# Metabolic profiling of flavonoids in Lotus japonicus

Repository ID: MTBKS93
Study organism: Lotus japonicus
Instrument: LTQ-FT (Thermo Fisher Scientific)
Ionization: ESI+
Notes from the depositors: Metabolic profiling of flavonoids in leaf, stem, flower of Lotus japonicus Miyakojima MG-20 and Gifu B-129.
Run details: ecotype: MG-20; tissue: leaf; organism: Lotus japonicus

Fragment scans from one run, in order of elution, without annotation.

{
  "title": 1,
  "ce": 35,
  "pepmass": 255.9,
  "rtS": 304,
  "mzs": [214.9, 215.9, 232.6, 234.6],
  "intensities": [100, 4, 4, 26]
}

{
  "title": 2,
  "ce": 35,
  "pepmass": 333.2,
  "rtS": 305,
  "mzs": [229.2, 261.0, 287.1, 288.2, 291.3, 291.9, 304.7, 305.8, 312.7, 321.2],
  "intensities": [3, 2, 100, 15, 3, 6, 11, 2, 9, 3]
}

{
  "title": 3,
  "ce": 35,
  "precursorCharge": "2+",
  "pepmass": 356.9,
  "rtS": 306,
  "mzs": [214.9, 239.9, 283.0, 285.1, 309.3, 311.1, 312.8, 314.8, 315.9, 319.7, 328.8, 332.3, 333.0, 334.5, 335.1, 336.0, 337.0, 337.9, 341.0, 341.9, 342.6, 343.3, 344.0, 344.8, 345.4, 346.6, 347.8, 348.7, 349.6, 352.1, 352.7, 354.3, 364.1, 365.7, 374.3, 458.8],
  "intensities": [4, 4, 5, 15, 4, 6, 32, 32, 5, 8, 13, 6, 4, 18, 100, 85, 16, 5, 4, 36, 24, 35, 59, 24, 18, 5, 20, 13, 6, 4, 5, 6, 8, 6, 4, 6]
}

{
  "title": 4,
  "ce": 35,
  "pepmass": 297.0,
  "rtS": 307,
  "mzs": [249.1, 250.1, 251.1, 255.1, 255.8, 272.8, 273.5, 274.6, 275.2, 276.1, 284.1],
  "intensities": [4, 12, 4, 45, 100, 3, 3, 5, 10, 5, 6]
}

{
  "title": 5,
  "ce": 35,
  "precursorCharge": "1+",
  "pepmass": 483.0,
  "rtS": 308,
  "mzs": [440.0, 441.0, 441.9, 443.0, 457.0, 457.7, 458.7, 459.5, 460.6],
  "intensities": [100, 32, 98, 19, 4, 14, 7, 15, 3]
}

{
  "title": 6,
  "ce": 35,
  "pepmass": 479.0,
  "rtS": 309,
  "mzs": [350.9, 437.9, 438.9, 455.6, 456.8],
  "intensities": [7, 100, 15, 14, 5]
}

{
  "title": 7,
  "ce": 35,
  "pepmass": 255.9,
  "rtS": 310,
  "mzs": [214.1, 215.0, 215.9, 232.7, 234.6, 235.4, 243.2],
  "intensities": [3, 100, 3, 4, 82, 3, 9]
}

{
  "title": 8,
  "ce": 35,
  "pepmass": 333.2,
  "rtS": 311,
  "mzs": [229.1, 260.9, 287.2, 288.2, 291.0, 291.8, 304.7, 311.2, 312.8, 321.1],
  "intensities": [4, 3, 100, 13, 2, 6, 11, 2, 7, 3]
}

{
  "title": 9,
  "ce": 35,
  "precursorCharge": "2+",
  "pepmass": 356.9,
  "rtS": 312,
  "mzs": [255.8, 285.1, 309.4, 311.2, 312.9, 314.9, 315.8, 324.3, 328.8, 333.3, 335.1, 336.0, 336.9, 341.5, 342.5, 343.6, 344.7, 345.8, 348.3, 349.2, 352.8, 354.9, 458.8, 474.9],
  "intensities": [2, 5, 2, 2, 9, 16, 11, 4, 4, 5, 26, 100, 7, 4, 6, 20, 18, 3, 4, 2, 2, 2, 4, 3]
}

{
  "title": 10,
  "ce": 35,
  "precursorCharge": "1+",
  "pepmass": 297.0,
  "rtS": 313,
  "mzs": [250.1, 251.1, 255.6, 273.3],
  "intensities": [8, 2, 100, 4]
}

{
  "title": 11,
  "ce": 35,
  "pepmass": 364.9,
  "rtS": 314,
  "mzs": [215.1, 235.2, 255.7, 261.1, 319.2, 321.5, 323.0, 323.8, 332.3, 333.1, 340.7, 341.6, 343.2, 344.0, 344.8, 349.8, 350.6, 351.7, 352.8, 353.7, 355.7, 356.7, 360.6, 363.2],
  "intensities": [2, 3, 11, 4, 21, 4, 14, 31, 8, 2, 6, 4, 51, 100, 16, 17, 11, 29, 23, 6, 3, 3, 2, 3]
}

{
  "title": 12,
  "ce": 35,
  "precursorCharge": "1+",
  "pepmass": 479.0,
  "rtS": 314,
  "mzs": [349.0, 350.9, 437.9, 439.0, 455.6, 456.7],
  "intensities": [3, 14, 100, 16, 13, 3]
}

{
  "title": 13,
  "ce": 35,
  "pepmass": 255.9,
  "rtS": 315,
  "mzs": [214.9, 215.9, 232.6, 234.7],
  "intensities": [100, 5, 4, 12]
}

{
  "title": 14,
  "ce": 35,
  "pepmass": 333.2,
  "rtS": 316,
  "mzs": [229.2, 287.1, 288.2, 304.7, 312.7, 321.4],
  "intensities": [3, 100, 14, 12, 19, 7]
}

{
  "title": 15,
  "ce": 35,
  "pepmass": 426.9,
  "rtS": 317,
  "mzs": [198.9, 215.0, 295.2, 296.8, 313.0, 314.0, 330.6, 331.7, 347.1, 349.3, 351.2, 369.2, 380.2, 381.2, 382.2, 382.9, 384.9, 389.3, 397.4, 398.9, 402.7, 404.0, 404.7, 405.4, 406.6, 407.5, 410.3, 411.7, 412.6, 413.4, 414.3, 415.3, 418.4, 419.5, 422.1, 423.9],
  "intensities": [18, 5, 3, 3, 100, 29, 11, 4, 3, 4, 3, 3, 3, 13, 7, 3, 7, 3, 3, 5, 6, 10, 29, 9, 34, 7, 4, 4, 11, 34, 7, 11, 3, 4, 4, 7]
}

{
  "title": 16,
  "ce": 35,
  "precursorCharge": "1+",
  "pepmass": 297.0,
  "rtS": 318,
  "mzs": [250.1, 255.7, 273.3],
  "intensities": [4, 100, 4]
}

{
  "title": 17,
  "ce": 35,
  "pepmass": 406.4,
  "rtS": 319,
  "mzs": [215.0, 232.9, 239.9, 265.2, 291.2, 293.2, 332.9, 344.9, 349.7, 350.8, 352.2, 359.1, 360.1, 361.2, 364.1, 373.0, 374.5, 376.6, 377.3, 378.8, 379.7, 382.0, 382.9, 384.0, 384.9, 385.8, 386.7, 389.1, 391.3, 392.5, 393.5, 394.4, 395.1, 396.8, 398.6, 400.8],
  "intensities": [61, 3, 5, 7, 4, 5, 10, 12, 6, 6, 5, 100, 32, 6, 4, 4, 10, 11, 4, 32, 3, 19, 28, 22, 54, 4, 10, 3, 19, 25, 14, 10, 7, 14, 10, 4]
}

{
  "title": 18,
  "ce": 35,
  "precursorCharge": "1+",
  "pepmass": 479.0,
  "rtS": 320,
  "mzs": [348.9, 350.9, 437.9, 438.9, 455.5, 456.5, 458.8],
  "intensities": [4, 7, 100, 18, 15, 2, 2]
}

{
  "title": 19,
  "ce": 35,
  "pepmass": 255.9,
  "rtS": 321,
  "mzs": [214.9, 216.0, 232.6, 234.5],
  "intensities": [100, 3, 4, 3]
}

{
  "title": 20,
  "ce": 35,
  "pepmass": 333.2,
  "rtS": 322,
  "mzs": [229.1, 287.2, 288.2, 304.2, 304.8, 311.3, 312.7, 320.8, 321.5],
  "intensities": [4, 100, 13, 3, 9, 2, 25, 3, 11]
}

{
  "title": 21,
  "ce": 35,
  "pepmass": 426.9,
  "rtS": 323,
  "mzs": [199.1, 200.1, 215.0, 239.0, 295.3, 297.1, 312.9, 313.9, 330.4, 353.0, 368.9, 370.8, 379.1, 379.9, 381.3, 382.1, 383.0, 384.2, 385.0, 397.0, 399.0, 402.9, 404.1, 404.9, 405.9, 406.8, 407.9, 408.8, 410.2, 411.4, 412.5, 413.5, 414.7, 416.4, 421.9, 423.7],
  "intensities": [13, 3, 5, 3, 4, 4, 100, 21, 8, 2, 2, 2, 4, 6, 4, 10, 4, 2, 5, 4, 5, 8, 25, 25, 11, 8, 3, 3, 3, 5, 8, 18, 6, 8, 3, 5]
}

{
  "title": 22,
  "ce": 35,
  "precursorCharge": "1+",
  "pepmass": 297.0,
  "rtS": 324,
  "mzs": [250.1, 255.7, 273.6],
  "intensities": [3, 100, 2]
}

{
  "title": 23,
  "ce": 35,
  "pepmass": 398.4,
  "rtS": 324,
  "mzs": [199.0, 200.2, 215.0, 255.8, 262.8, 285.1, 303.0, 323.0, 350.8, 351.7, 353.0, 353.9, 355.1, 356.3, 357.2, 365.7, 370.9, 371.9, 373.6, 374.6, 375.6, 376.8, 378.0, 379.0, 380.9, 381.6, 383.4, 384.2, 384.9, 385.7, 387.1, 389.0, 389.9, 390.7, 391.5, 392.8],
  "intensities": [19, 5, 20, 5, 3, 16, 5, 4, 21, 7, 100, 27, 5, 9, 6, 6, 27, 9, 8, 12, 19, 43, 14, 6, 5, 4, 49, 30, 13, 23, 4, 9, 13, 8, 4, 3]
}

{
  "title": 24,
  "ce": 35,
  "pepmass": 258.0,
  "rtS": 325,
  "mzs": [186.9, 214.9, 215.9, 216.9, 236.0, 237.2, 238.3, 239.8, 247.3],
  "intensities": [3, 10, 15, 14, 3, 13, 10, 100, 3]
}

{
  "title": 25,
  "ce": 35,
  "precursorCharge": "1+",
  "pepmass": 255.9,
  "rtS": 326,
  "mzs": [215.0, 215.9, 232.1, 232.8, 235.2],
  "intensities": [100, 4, 2, 3, 5]
}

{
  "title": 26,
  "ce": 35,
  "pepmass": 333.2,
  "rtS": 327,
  "mzs": [229.2, 287.1, 288.1, 291.7, 292.8, 304.8, 309.3, 311.0, 312.6, 321.5],
  "intensities": [3, 100, 14, 39, 3, 10, 3, 2, 14, 3]
}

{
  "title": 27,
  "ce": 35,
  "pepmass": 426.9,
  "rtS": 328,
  "mzs": [199.1, 214.9, 313.0, 314.0, 379.1, 380.3, 381.1, 382.9, 384.9, 390.2, 397.8, 398.8, 399.5, 402.8, 403.9, 405.0, 405.7, 406.3, 407.2, 407.9, 408.9, 409.9, 410.6, 411.8, 412.8, 413.8, 414.7, 415.5, 417.9, 418.9, 419.7, 420.6, 421.8, 422.8, 424.8, 426.6],
  "intensities": [5, 31, 33, 6, 4, 7, 5, 4, 9, 4, 6, 14, 9, 13, 23, 100, 10, 6, 14, 6, 6, 5, 10, 41, 72, 39, 5, 5, 25, 14, 10, 5, 10, 5, 4, 4]
}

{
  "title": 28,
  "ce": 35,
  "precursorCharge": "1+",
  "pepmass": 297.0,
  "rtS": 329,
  "mzs": [255.6, 273.5],
  "intensities": [100, 3]
}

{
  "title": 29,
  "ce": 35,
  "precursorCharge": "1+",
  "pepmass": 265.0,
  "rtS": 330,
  "mzs": [218.8, 223.9, 224.9, 241.7, 242.8],
  "intensities": [3, 100, 13, 14, 3]
}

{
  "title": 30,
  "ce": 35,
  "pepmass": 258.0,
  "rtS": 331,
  "mzs": [187.1, 214.9, 216.0, 217.0, 218.0, 233.8, 237.1, 238.2, 239.8, 257.6],
  "intensities": [2, 8, 19, 12, 2, 3, 11, 6, 100, 3]
}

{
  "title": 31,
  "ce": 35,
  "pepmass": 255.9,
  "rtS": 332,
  "mzs": [214.0, 215.0, 216.0, 232.0, 232.7, 234.6],
  "intensities": [7, 100, 6, 2, 3, 2]
}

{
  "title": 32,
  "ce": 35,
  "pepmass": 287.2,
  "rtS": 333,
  "mzs": [239.8, 240.7, 245.1, 245.8, 246.9, 263.7, 266.1],
  "intensities": [8, 3, 13, 100, 3, 5, 4]
}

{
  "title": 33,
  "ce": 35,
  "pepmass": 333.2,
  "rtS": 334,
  "mzs": [204.9, 215.0, 229.1, 286.3, 287.2, 288.2, 290.8, 291.8, 292.9, 304.7, 311.8, 312.9, 320.8, 321.6],
  "intensities": [4, 21, 4, 2, 100, 14, 3, 19, 3, 11, 4, 8, 2, 2]
}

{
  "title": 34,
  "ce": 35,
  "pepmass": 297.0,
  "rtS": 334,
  "mzs": [255.6, 273.5],
  "intensities": [100, 3]
}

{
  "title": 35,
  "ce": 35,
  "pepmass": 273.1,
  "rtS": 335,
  "mzs": [215.0, 225.8, 227.0, 229.9, 230.8, 231.8, 233.0, 239.9, 249.0, 250.0, 250.9, 252.0, 252.8, 255.0, 261.4],
  "intensities": [6, 2, 5, 5, 43, 100, 8, 2, 9, 5, 4, 7, 7, 6, 2]
}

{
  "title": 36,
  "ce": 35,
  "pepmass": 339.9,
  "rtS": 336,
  "mzs": [112.9, 123.0, 125.0, 208.9, 215.0, 218.9, 225.0, 226.9, 253.0, 254.4, 255.0, 256.9, 266.8, 281.0, 292.3, 293.0, 293.8, 294.6, 297.2, 297.8, 298.9, 300.9, 302.5, 303.1, 304.9, 311.0, 315.6, 316.5, 318.0, 318.8, 319.7, 321.0, 322.7, 326.0, 326.6, 327.6],
  "intensities": [9, 17, 18, 3, 8, 4, 3, 6, 12, 6, 39, 14, 4, 4, 3, 9, 5, 4, 7, 34, 100, 3, 5, 3, 4, 3, 7, 9, 22, 14, 6, 9, 4, 3, 10, 7]
}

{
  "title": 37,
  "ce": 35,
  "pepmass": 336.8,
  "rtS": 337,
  "mzs": [122.9, 214.9, 252.9, 254.0, 269.0, 289.2, 290.6, 291.3, 296.0, 314.9],
  "intensities": [87, 5, 100, 4, 3, 3, 3, 3, 3, 2]
}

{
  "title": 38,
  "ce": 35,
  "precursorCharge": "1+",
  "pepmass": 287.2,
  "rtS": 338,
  "mzs": [113.2, 116.9, 122.9, 148.1, 183.0, 201.0, 213.1, 222.9, 223.8, 245.5, 248.0],
  "intensities": [13, 52, 100, 9, 24, 9, 50, 21, 29, 96, 11]
}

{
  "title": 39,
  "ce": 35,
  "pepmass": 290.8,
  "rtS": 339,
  "mzs": [123.0, 206.8, 207.9],
  "intensities": [2, 100, 2]
}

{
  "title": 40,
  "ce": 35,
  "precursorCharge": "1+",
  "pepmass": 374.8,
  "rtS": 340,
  "mzs": [290.7, 291.7, 308.0],
  "intensities": [100, 2, 11]
}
